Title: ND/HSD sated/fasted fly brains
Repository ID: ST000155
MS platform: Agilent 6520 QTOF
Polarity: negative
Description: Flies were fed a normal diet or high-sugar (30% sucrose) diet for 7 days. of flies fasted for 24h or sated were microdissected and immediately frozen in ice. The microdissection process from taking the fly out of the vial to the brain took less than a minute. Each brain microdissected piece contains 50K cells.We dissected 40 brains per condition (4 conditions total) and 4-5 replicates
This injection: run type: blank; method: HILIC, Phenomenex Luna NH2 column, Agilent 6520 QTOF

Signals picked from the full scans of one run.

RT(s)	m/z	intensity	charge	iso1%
368	261.057	1.3e3	-	-
368	1015.986	1.1e3	-	-
368	807.990	8.2e2	-	-
368	706.996	6.8e2	-	-
368	325.025	5.6e2	-	-
369	417.070	6.1e2	-	-
370	241.219	1.1e3	-	-
371	214.913	6.4e2	-	-
372	253.021	7.6e2	-	-
373	177.039	1.0e3	-	-
373	254.902	9.4e2	-	-
373	310.900	7.3e2	-	-
373	256.234	6.7e2	-	-
375	212.074	7.8e2	-	-
375	1031.991	5.2e2	-	-
375	228.204	5.2e2	-	-
379	121.029	6.7e2	-	-
379	335.901	6.3e2	-	-
380	285.046	9.9e2	-	-
380	150.936	7.5e2	-	-
381	259.919	5.2e2	-	-
382	780.029	5.8e2	-	-
383	325.018	7.1e2	-	-
383	209.934	6.5e2	-	-
383	281.246	5.8e2	-	-
386	958.963	8.5e2	-	-
387	271.083	6.0e2	-	-
388	204.912	7.3e2	-	-
388	195.028	5.2e2	-	-
389	435.083	8.0e2	-	-
389	254.957	6.5e2	-	-
390	390.815	5.2e2	-	-
391	310.896	8.0e2	-	-
391	212.072	7.0e2	-	-
392	212.914	6.5e2	-	-
393	137.936	5.5e2	-	-
394	177.040	8.7e2	-	-
394	121.028	8.2e2	-	-
394	256.238	6.0e2	-	-
394	330.978	5.4e2	-	-
395	138.018	8.3e2	-	-
395	312.907	7.3e2	-	-
396	337.897	6.4e2	-	-
397	691.978	9.6e2	-	-
398	254.905	8.7e2	-	-
398	122.967	8.4e2	-	-
398	261.057	7.4e2	-	-
399	135.970	1.0e3	-	-
399	214.908	7.2e2	-	-
399	150.937	5.5e2	-	-
400	447.130	1.0e3	-	-
401	257.923	7.6e2	-	-
402	352.855	5.7e2	-	-
402	209.935	5.2e2	-	-
403	120.038	8.9e2	-	-
403	212.912	7.9e2	-	-
403	254.953	5.8e2	-	-
406	285.044	9.2e2	-	-
407	186.975	6.8e2	-	-
407	212.915	5.7e2	-	-
408	192.900	9.9e2	-	-
408	339.034	7.6e2	-	-
408	294.889	6.2e2	-	-
409	192.903	9.3e2	-	-
410	212.074	7.6e2	-	-
410	358.878	6.7e2	-	-
412	254.958	7.1e2	-	-
412	150.935	5.6e2	-	-
414	112.985	6.2e2	-	-
416	257.926	5.2e2	-	-
417	138.018	5.2e2	-	-
418	214.906	8.8e2	-	-
418	195.033	7.1e2	-	-
419	249.032	1.3e3	-	-
419	254.957	9.2e2	-	-
419	209.068	7.4e2	-	-
419	130.990	5.3e2	-	-
422	310.900	7.8e2	-	-
424	256.235	5.9e2	-	-
425	176.928	1.2e3	-	-
425	186.973	9.9e2	-	-
426	285.048	7.7e2	-	-
426	209.934	6.5e2	-	-
428	257.922	6.0e2	-	-
428	386.817	5.8e2	-	-
429	335.902	5.2e2	-	-
430	204.912	7.5e2	-	-
432	272.878	6.1e2	-	-
433	177.039	1.1e3	-	-
434	286.101	5.7e2	-	-
434	337.896	5.7e2	-	-
435	254.903	1.2e3	-	-
435	185.153	5.4e2	-	-
436	256.234	6.0e2	-	-
437	253.018	1.0e3	-	-
437	198.957	6.8e2	-	-
437	286.996	5.3e2	-	-
437	130.991	5.3e2	-	-
438	119.136	7.1e2	-	-
439	310.895	6.0e2	-	-
441	319.150	6.5e2	-	-
441	173.077	5.7e2	-	-
442	287.912	7.8e2	-	-
443	435.084	1.3e3	-	-
444	257.926	7.9e2	-	-
444	205.159	7.7e2	-	-
444	211.922	5.4e2	-	-
445	234.921	1.3e3	-	-
445	152.934	1.1e3	-	-
445	285.043	9.3e2	-	-
445	230.916	6.9e2	-	-
445	388.812	6.2e2	-	-
446	417.073	1.2e3	-	-
446	137.935	6.7e2	-	-
447	386.818	6.4e2	-	-
448	281.249	5.2e2	-	-
451	352.855	7.6e2	-	-
451	263.049	5.7e2	-	-
452	272.881	7.4e2	-	-
452	255.027	5.8e2	-	-
453	188.938	8.3e2	-	-
453	212.073	7.3e2	-	-
453	253.021	6.0e2	-	-
455	174.057	6.2e2	-	-
455	216.921	5.9e2	-	-
455	230.915	5.5e2	-	-
456	312.904	6.6e2	-	-
456	390.816	5.4e2	-	-
458	214.913	1.0e3	-	-
458	310.899	6.6e2	-	-
458	354.851	6.1e2	-	-
459	254.958	9.6e2	-	-
460	185.154	1.0e3	-	-
460	150.935	7.4e2	-	-
460	152.036	5.9e2	-	-
461	186.973	8.8e2	-	-
461	253.019	8.0e2	-	-
461	150.939	7.7e2	-	-
462	287.907	5.8e2	-	-
463	212.912	8.3e2	-	-
466	138.941	1.2e3	-	-
466	254.956	8.8e2	-	-
466	330.977	7.5e2	-	-
467	227.201	1.0e3	-	-
467	196.901	5.4e2	-	-
469	293.177	1.0e3	-	-
469	209.068	7.6e2	-	-
469	325.022	6.1e2	-	-
469	130.993	5.2e2	-	-
471	285.046	9.8e2	-	-
473	958.972	9.9e2	-	-
473	1176.226	7.8e2	-	-
473	855.977	5.4e2	-	-
474	152.935	8.6e2	-	-
474	209.063	6.0e2	-	-
474	138.017	5.4e2	-	-
474	185.156	5.3e2	-	-
475	173.078	5.2e2	-	-
476	388.815	5.8e2	-	-
477	352.859	6.8e2	-	-
477	256.238	6.8e2	-	-
478	287.912	5.2e2	-	-
479	430.971	5.5e2	-	-
480	310.901	7.8e2	-	-
482	354.855	6.1e2	-	-
482	364.887	5.7e2	-	-
484	212.075	8.1e2	-	-
485	234.921	1.2e3	-	-
485	254.955	9.5e2	-	-
485	237.081	7.7e2	-	-
486	358.878	7.8e2	-	-
486	209.934	6.2e2	-	-
487	272.880	5.7e2	-	-
489	337.897	5.7e2	-	-
490	230.985	7.2e2	-	-
490	271.083	6.4e2	-	-
490	287.910	5.5e2	-	-
491	168.961	6.2e2	-	-
492	281.246	6.9e2	-	-
492	209.069	6.1e2	-	-
492	140.939	6.1e2	-	-
493	285.045	1.1e3	-	-
494	1042.035	5.7e2	-	-
494	325.020	5.4e2	-	-
495	150.942	6.9e2	-	-
497	121.030	9.6e2	-	-
498	212.912	8.5e2	-	-
498	280.984	5.7e2	-	-
499	330.977	5.6e2	-	-
500	315.254	9.9e2	-	-
500	214.912	9.6e2	-	-
500	706.989	5.4e2	-	-
501	198.910	5.6e2	-	-
501	272.878	5.3e2	-	-
502	209.066	9.4e2	-	-
502	152.933	7.3e2	-	-
502	284.266	5.2e2	-	-
504	199.169	8.9e2	-	-
504	205.159	8.8e2	-	-
505	212.915	7.9e2	-	-
